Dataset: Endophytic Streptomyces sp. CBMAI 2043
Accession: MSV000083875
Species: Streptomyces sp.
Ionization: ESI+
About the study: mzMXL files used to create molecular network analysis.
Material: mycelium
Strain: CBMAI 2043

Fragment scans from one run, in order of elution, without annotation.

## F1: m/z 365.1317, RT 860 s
73.0617,"15.8" 87.0429,"10.3" 127.0165,"9.4" 128.1082,"8.2" 140.0736,"19.5" 142.0648,"18.2" 151.0950,"8.2" 152.1079,"11.3" 155.0467,"11.7" 163.1117,"15.8" 166.1230,"12.6" 169.0870,"9.1" 183.1197,"15.8" 186.9233,"14.7" 190.1174,"11.7" 198.1311,"8.4" 202.0574,"13.8" 205.1351,"16.0" 220.1725,"13.9" 231.1466,"13.2" 266.1223,"8.6" 279.1692,"8.6" 290.1682,"8.4" 294.1879,"11.2" 298.1722,"10.6" 307.1655,"16.8" 310.1811,"12.2" 312.1927,"22.3" 322.1720,"18.4" 324.2479,"11.5" 326.2288,"16.4" 333.2030,"12.8" 337.2280,"8.8" 339.2245,"9.4" 353.2127,"11.0" 365.1357,"100.0"

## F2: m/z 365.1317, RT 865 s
57.0703,"8.2" 58.0643,"8.1" 59.0591,"8.0" 73.0645,"16.5" 83.0851,"11.2" 94.0672,"6.1" 98.0963,"10.7" 105.0701,"11.4" 125.1206,"14.6" 126.0163,"8.2" 135.0424,"6.7" 151.1331,"8.5" 155.0426,"6.9" 190.0865,"12.5" 192.1052,"6.5" 207.1082,"5.7" 210.1467,"12.1" 227.1526,"11.8" 234.1087,"7.5" 236.0644,"5.8" 236.1756,"7.3" 243.1000,"6.0" 251.1530,"8.0" 264.1714,"9.6" 272.8922,"8.3" 278.1062,"8.8" 282.1501,"11.1" 286.1834,"8.9" 297.1959,"8.0" 307.1982,"10.5" 308.1914,"6.1" 338.1872,"12.5" 339.2431,"5.8" 350.1966,"7.4" 352.1761,"9.9" 365.1360,"100.0"

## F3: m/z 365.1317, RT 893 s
57.0335,"13.3" 57.0691,"9.1" 60.0609,"6.5" 95.0829,"7.1" 99.0984,"6.3" 141.0932,"14.0" 150.0910,"10.0" 151.0997,"17.3" 166.0873,"6.3" 180.8684,"14.9" 203.0513,"16.9" 206.1352,"5.8" 216.0953,"6.8" 218.0816,"6.9" 223.0970,"8.8" 228.1128,"7.7" 229.1406,"8.0" 233.1268,"6.6" 245.8836,"11.3" 258.1695,"10.4" 266.1500,"10.1" 266.8335,"12.9" 266.8783,"11.2" 278.1880,"12.9" 294.1444,"10.6" 307.1774,"9.5" 309.1886,"7.7" 311.1732,"11.7" 313.1895,"13.3" 326.1945,"11.2" 336.1768,"7.9" 339.2430,"10.9" 340.2306,"5.7" 349.2284,"17.2" 351.2014,"7.9" 365.1360,"100.0"

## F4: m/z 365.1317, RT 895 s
59.0642,"5.7" 73.0644,"7.6" 74.0965,"13.2" 84.0821,"7.9" 90.9756,"6.6" 119.0826,"8.6" 121.0629,"12.7" 123.0992,"6.1" 138.1251,"5.4" 141.0899,"13.3" 148.1100,"6.1" 156.1373,"10.9" 164.1069,"12.8" 190.0455,"5.6" 198.1114,"5.1" 203.0565,"11.8" 206.1190,"18.2" 212.9025,"13.5" 216.1359,"7.4" 222.1486,"9.7" 233.0996,"8.0" 241.0723,"5.0" 247.1592,"6.3" 265.9032,"10.4" 266.1396,"12.6" 267.9013,"6.8" 269.1656,"5.1" 275.1750,"6.0" 291.1462,"5.5" 306.1690,"12.2" 324.3652,"5.3" 335.1743,"13.0" 337.2277,"7.0" 339.2375,"10.2" 347.2416,"6.0" 365.1355,"100.0"

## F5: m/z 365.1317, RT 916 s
124.0772,"7.8" 135.1186,"6.5" 145.0675,"5.3" 176.1434,"6.9" 183.1195,"9.4" 187.0131,"7.3" 189.1391,"9.1" 198.8957,"8.0" 216.0961,"6.4" 216.1361,"6.0" 234.0608,"5.5" 236.1707,"8.8" 266.8841,"5.8" 267.9016,"6.5" 283.1104,"5.2" 283.1555,"8.2" 283.1804,"6.5" 294.1689,"8.9" 307.1863,"7.8" 307.2390,"7.0" 308.1666,"16.0" 320.1830,"6.0" 324.1919,"7.1" 331.2184,"7.2" 334.2016,"11.3" 337.1902,"10.2" 338.1874,"5.9" 341.2202,"16.6" 348.1763,"6.4" 349.1904,"13.9" 350.2091,"15.4" 351.2447,"12.0" 352.1871,"7.6" 353.2127,"10.5" 354.1554,"8.0" 365.1365,"100.0"

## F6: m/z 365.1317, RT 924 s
60.0433,"51.3" 71.0692,"53.9" 71.0842,"40.3" 101.0592,"31.5" 111.0675,"36.1" 129.1039,"33.2" 139.1237,"35.4" 148.1126,"41.9" 150.1278,"39.6" 160.1127,"29.5" 164.1065,"31.2" 176.1106,"32.1" 192.1341,"35.4" 203.1516,"31.7" 214.1215,"67.1" 223.1458,"42.1" 233.9926,"29.2" 235.1310,"72.9" 239.0256,"59.0" 243.1002,"41.8" 258.1421,"50.2" 267.1270,"34.2" 271.1476,"33.4" 273.1631,"54.5" 299.1854,"37.7" 308.1746,"35.8" 311.1797,"32.7" 324.2410,"32.1" 328.1229,"31.3" 334.2385,"48.8" 337.1545,"100.0" 337.2661,"36.7" 348.2411,"32.8" 351.2018,"43.3" 352.1871,"32.1" 353.1868,"45.6"

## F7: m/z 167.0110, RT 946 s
65.0394,"5.2" 74.0943,"11.5" 79.0565,"4.7" 84.9597,"100.0" 88.9823,"10.0" 92.0478,"30.5" 96.0359,"5.7" 122.0737,"5.5" 122.1042,"6.8" 128.0261,"91.8" 128.0574,"4.5" 128.1043,"7.5" 130.0207,"5.0" 140.1062,"7.5" 153.0793,"15.8" 155.1202,"10.6"

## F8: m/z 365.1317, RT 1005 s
70.0649,"8.9" 73.0655,"15.7" 98.0963,"14.9" 127.0990,"14.1" 136.1091,"8.3" 152.0695,"10.4" 156.1417,"18.4" 176.1185,"11.7" 188.1051,"11.5" 190.1236,"20.7" 192.1378,"10.1" 203.0513,"10.9" 205.1015,"8.5" 209.0786,"13.4" 214.9132,"12.4" 218.1514,"9.0" 226.8720,"16.5" 230.1536,"10.0" 232.1703,"9.1" 264.1694,"12.9" 265.0522,"11.3" 267.9012,"12.0" 289.1332,"17.1" 291.1598,"14.4" 294.1863,"12.7" 300.2122,"15.4" 307.1840,"17.7" 308.1931,"12.1" 309.1610,"8.4" 325.1862,"9.8" 339.2041,"22.2" 339.2385,"19.9" 349.1903,"10.0" 350.1983,"13.3" 351.2343,"18.4" 365.1358,"100.0"

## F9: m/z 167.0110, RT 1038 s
78.9974,"6.9" 84.9367,"5.5" 84.9598,"17.6" 88.9822,"11.9" 92.0499,"36.9" 93.0580,"12.5" 128.0264,"100.0" 129.0295,"7.8" 140.0163,"4.5" 140.1103,"4.6"

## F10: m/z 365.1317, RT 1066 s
59.0487,"9.4" 59.0590,"10.7" 112.1113,"9.0" 138.0901,"14.7" 144.0659,"10.5" 149.0962,"5.8" 155.0852,"12.3" 156.1375,"11.0" 187.1502,"11.2" 189.1416,"9.1" 199.1108,"10.4" 202.1263,"7.8" 210.2212,"7.4" 219.1476,"6.7" 230.1589,"9.4" 234.9664,"8.0" 238.1086,"5.5" 243.0789,"10.8" 243.1001,"10.3" 253.1347,"12.5" 257.1154,"7.6" 266.1003,"11.1" 269.1818,"8.9" 284.9338,"6.2" 285.1555,"9.9" 298.1679,"9.7" 325.1897,"11.0" 325.2253,"7.6" 326.2234,"8.2" 335.2114,"8.6" 337.2217,"5.9" 338.2173,"15.5" 339.2411,"14.2" 352.1804,"7.4" 352.2130,"6.8" 365.1364,"100.0"

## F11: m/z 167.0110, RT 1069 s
84.9603,"16.4" 85.0518,"8.6" 92.0498,"61.2" 93.0570,"11.7" 98.9837,"5.6" 128.0268,"100.0" 130.0241,"16.9"

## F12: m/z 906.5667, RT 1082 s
75.0992,"2.0" 102.1281,"1.0" 103.1303,"1.7" 222.0859,"0.6" 252.1675,"1.4" 270.9937,"1.0" 341.2962,"0.5" 356.0702,"1.1" 397.9077,"0.7" 429.0994,"3.2" 430.0906,"0.9" 458.9914,"2.9" 466.0323,"1.7" 496.3222,"1.0" 531.2067,"1.6" 645.5916,"0.6" 647.6568,"1.0" 677.7034,"0.8" 686.9144,"0.6" 744.4686,"1.0" 793.3262,"0.9" 830.4757,"1.9" 838.4149,"0.5" 864.2125,"1.5" 906.5795,"100.0"

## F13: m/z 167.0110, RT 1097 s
65.0390,"4.9" 71.0484,"5.0" 80.9738,"7.0" 84.9595,"14.4" 92.0484,"29.3" 93.0569,"9.0" 98.9841,"8.6" 128.0264,"100.0" 155.1195,"4.3"

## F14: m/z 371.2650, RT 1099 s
73.0648,"8.0" 202.1250,"1.4" 214.1593,"1.5" 242.1550,"1.4" 282.1828,"1.8" 299.2123,"30.4" 300.2155,"9.3" 339.2414,"2.8" 340.2466,"1.5" 371.2700,"100.0"

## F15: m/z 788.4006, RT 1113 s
107.9698,"0.8" 123.0050,"1.8" 168.9415,"1.0" 190.9856,"1.9" 191.9949,"1.3" 231.9874,"2.5" 244.2927,"0.6" 263.1860,"1.0" 282.1512,"0.8" 312.0335,"1.3" 320.1520,"1.6" 339.1220,"1.3" 399.2600,"1.0" 404.1239,"1.0" 404.8326,"1.1" 416.2017,"1.0" 467.0194,"1.0" 489.2017,"0.6" 501.8701,"1.2" 502.9908,"0.8" 546.9688,"1.4" 554.2453,"0.7" 610.8496,"1.3" 614.7456,"0.6" 628.3267,"0.9" 633.3221,"1.0" 640.5244,"0.9" 688.3101,"1.1" 770.4385,"0.8" 783.4070,"0.7" 785.1398,"1.2" 788.4106,"100.0"

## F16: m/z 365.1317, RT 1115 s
59.0483,"4.4" 80.0569,"7.8" 87.0686,"3.8" 103.0753,"6.2" 114.1023,"6.2" 127.0149,"5.0" 132.0484,"4.1" 147.1194,"4.5" 159.0926,"5.2" 163.0720,"5.5" 184.0934,"4.4" 189.1682,"5.6" 199.0437,"3.5" 203.0530,"4.7" 214.1290,"11.2" 218.1529,"8.2" 218.2601,"3.6" 239.1561,"5.4" 240.1745,"11.8" 243.1002,"18.5" 244.1141,"8.1" 247.0055,"6.9" 251.1803,"8.8" 277.1455,"4.8" 282.1627,"3.2" 292.1673,"4.7" 295.1824,"9.4" 300.1522,"3.5" 319.1999,"8.4" 326.2168,"3.9" 332.1873,"4.3" 335.1708,"7.1" 339.2427,"3.5" 340.1793,"4.3" 352.2189,"4.1" 365.1357,"100.0"

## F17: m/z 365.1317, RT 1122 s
58.0354,"5.7" 58.0644,"10.6" 98.0963,"19.2" 105.0693,"16.2" 108.0820,"8.9" 121.1018,"5.7" 122.9883,"9.7" 138.1279,"12.8" 145.0260,"6.9" 161.0960,"11.6" 164.1027,"8.6" 165.1177,"8.7" 166.1196,"8.4" 175.0338,"7.1" 176.0708,"10.5" 182.1199,"8.3" 203.0513,"9.3" 218.1178,"5.5" 227.1509,"5.3" 234.1512,"7.0" 241.8837,"13.6" 243.2080,"6.8" 244.1723,"6.8" 244.9074,"5.9" 278.0570,"6.8" 285.8919,"5.8" 309.0862,"14.1" 310.2366,"10.3" 311.1370,"6.5" 327.1232,"8.0" 332.2131,"6.0" 334.0677,"9.2" 339.2626,"10.8" 350.1597,"15.5" 351.2662,"11.3" 365.1355,"100.0"

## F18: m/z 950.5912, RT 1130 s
269.7549,"0.6" 462.3455,"0.7" 472.7594,"1.6" 474.8211,"0.7" 488.0023,"0.9" 490.7398,"0.7" 751.1990,"0.6" 762.8209,"0.8" 864.8837,"1.0" 883.4123,"0.8" 896.2286,"0.8" 905.3378,"0.6" 911.3281,"0.6" 950.6039,"100.0"

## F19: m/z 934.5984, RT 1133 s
247.0443,"1.1" 509.8040,"1.0" 764.7878,"0.7" 788.2126,"0.8" 805.3860,"0.7" 807.5392,"1.2" 863.0233,"0.7" 906.6055,"1.1" 907.6158,"1.5" 930.6396,"0.9" 930.9761,"0.9" 934.6096,"100.0"

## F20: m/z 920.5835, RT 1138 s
135.0786,"1.0" 208.0315,"1.4" 340.0777,"0.8" 563.9711,"0.6" 653.0607,"1.1" 763.0590,"0.6" 789.9995,"0.7" 892.6051,"0.7" 918.2839,"1.0" 920.5941,"100.0"

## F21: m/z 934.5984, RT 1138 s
435.6756,"1.2" 595.3103,"0.7" 597.0303,"0.6" 648.1147,"0.9" 706.4297,"0.5" 717.0536,"1.3" 825.8405,"0.5" 906.6172,"0.5" 928.8060,"0.6" 934.6085,"100.0"

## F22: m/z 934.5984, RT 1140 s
533.3762,"0.5" 540.8268,"1.2" 675.4659,"1.0" 823.5374,"0.9" 851.9675,"0.9" 906.6072,"0.6" 934.6099,"100.0"

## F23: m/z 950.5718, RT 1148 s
510.8740,"0.5" 727.6192,"0.7" 905.1626,"0.9" 906.4617,"0.6" 906.5849,"0.5" 922.5797,"0.5" 950.5839,"100.0"

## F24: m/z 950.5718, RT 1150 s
803.9498,"0.5" 950.5819,"100.0"

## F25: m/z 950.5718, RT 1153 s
652.0921,"0.9" 652.7073,"1.6" 799.0811,"0.5" 839.6057,"0.6" 934.3555,"0.6" 945.3340,"0.6" 950.5833,"100.0"

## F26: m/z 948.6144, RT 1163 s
948.6267,"100.0"

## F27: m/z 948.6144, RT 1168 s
920.6307,"0.6" 948.6255,"100.0"

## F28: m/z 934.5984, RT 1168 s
439.8615,"0.6" 934.6094,"100.0"

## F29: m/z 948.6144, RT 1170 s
920.6218,"0.9" 933.3109,"0.7" 948.6264,"100.0"

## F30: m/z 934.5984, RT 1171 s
437.8418,"0.6" 658.3908,"0.8" 734.9479,"0.6" 759.5518,"0.5" 934.6104,"100.0"

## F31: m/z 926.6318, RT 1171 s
86.0976,"2.5" 98.0979,"1.7" 143.1171,"8.5" 254.1971,"1.2" 256.2017,"1.3" 298.2077,"2.7" 384.3102,"1.6" 412.2981,"1.4" 453.3459,"2.4" 482.3701,"1.9" 525.4068,"1.6" 531.3348,"1.2" 553.4033,"2.1" 558.3621,"2.6" 559.3722,"1.8" 570.4190,"2.0" 612.4083,"1.1" 629.4311,"1.5" 671.4474,"1.2" 672.4509,"1.9" 690.9970,"1.2" 700.4616,"1.0" 705.9150,"1.7" 728.1480,"1.3" 729.0717,"1.7" 770.5139,"1.8" 784.5338,"2.8" 795.5577,"1.1" 798.5568,"1.1" 813.5591,"2.8" 814.5650,"1.1" 855.6064,"3.4" 865.6692,"1.7" 898.6416,"1.1" 908.6256,"1.5" 926.6436,"100.0"

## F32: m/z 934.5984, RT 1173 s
272.2586,"0.5" 553.5044,"0.6" 635.7702,"0.5" 788.0886,"1.1" 906.6117,"1.4" 917.7670,"0.5" 931.4626,"0.7" 934.6097,"100.0"

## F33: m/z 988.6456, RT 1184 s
84.0816,"1.9" 85.0262,"2.5" 157.0538,"2.3" 294.1747,"1.6" 362.9022,"0.9" 429.8712,"1.9" 457.9506,"1.5" 483.3036,"0.6" 486.8652,"2.1" 580.7587,"2.4" 585.3829,"2.6" 595.1835,"0.7" 635.8185,"1.0" 646.6110,"0.6" 654.1668,"0.7" 684.1275,"1.3" 707.0367,"0.7" 768.5887,"1.3" 779.6592,"0.8" 790.6226,"2.9" 881.5846,"4.7" 882.5907,"1.0" 974.3302,"1.4" 984.1777,"0.6" 984.8262,"0.6" 984.9044,"1.0" 985.7078,"1.2" 988.6593,"100.0"

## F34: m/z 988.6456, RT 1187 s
127.0150,"1.1" 171.1142,"0.6" 174.9335,"2.2" 186.1301,"2.2" 328.2493,"0.7" 339.9821,"1.1" 357.2192,"0.9" 367.2758,"1.0" 374.2337,"3.1" 445.2792,"2.0" 463.3392,"2.1" 493.7935,"1.9" 508.3433,"1.7" 509.3605,"0.9" 572.3588,"0.7" 574.9999,"0.9" 584.3793,"1.8" 586.0600,"0.8" 604.9509,"0.8" 685.7917,"1.2" 768.5020,"3.1" 839.1194,"1.7" 850.2565,"1.3" 853.3030,"1.1" 855.6666,"0.5" 881.5911,"0.8" 915.2662,"1.1" 943.1408,"1.2" 944.4654,"1.1" 985.0052,"0.7" 988.6590,"100.0"

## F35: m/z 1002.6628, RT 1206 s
86.0958,"0.7" 895.6016,"1.0" 1002.6745,"100.0"

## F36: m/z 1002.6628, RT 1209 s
86.0963,"0.9" 298.2132,"0.6" 895.6069,"0.6" 1002.6753,"100.0"

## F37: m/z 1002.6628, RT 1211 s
225.1619,"0.5" 411.2914,"0.6" 895.5980,"0.7" 896.5998,"0.7" 1002.6744,"100.0"

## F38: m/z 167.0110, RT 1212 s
65.0373,"12.6" 84.9597,"6.0" 92.0490,"45.1" 93.0573,"11.9" 128.0264,"100.0" 129.0300,"13.6" 130.0243,"6.0"

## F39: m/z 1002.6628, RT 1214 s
86.0972,"0.8" 372.2254,"0.8" 384.2256,"0.7" 469.3094,"0.7" 895.6027,"0.5" 896.6013,"0.9" 1002.6739,"100.0"

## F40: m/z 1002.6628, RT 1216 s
86.0973,"0.9" 298.2137,"1.4" 301.2298,"0.7" 338.2404,"0.7" 400.2083,"0.5" 648.4003,"0.5" 896.6132,"0.8" 1002.6753,"100.0"
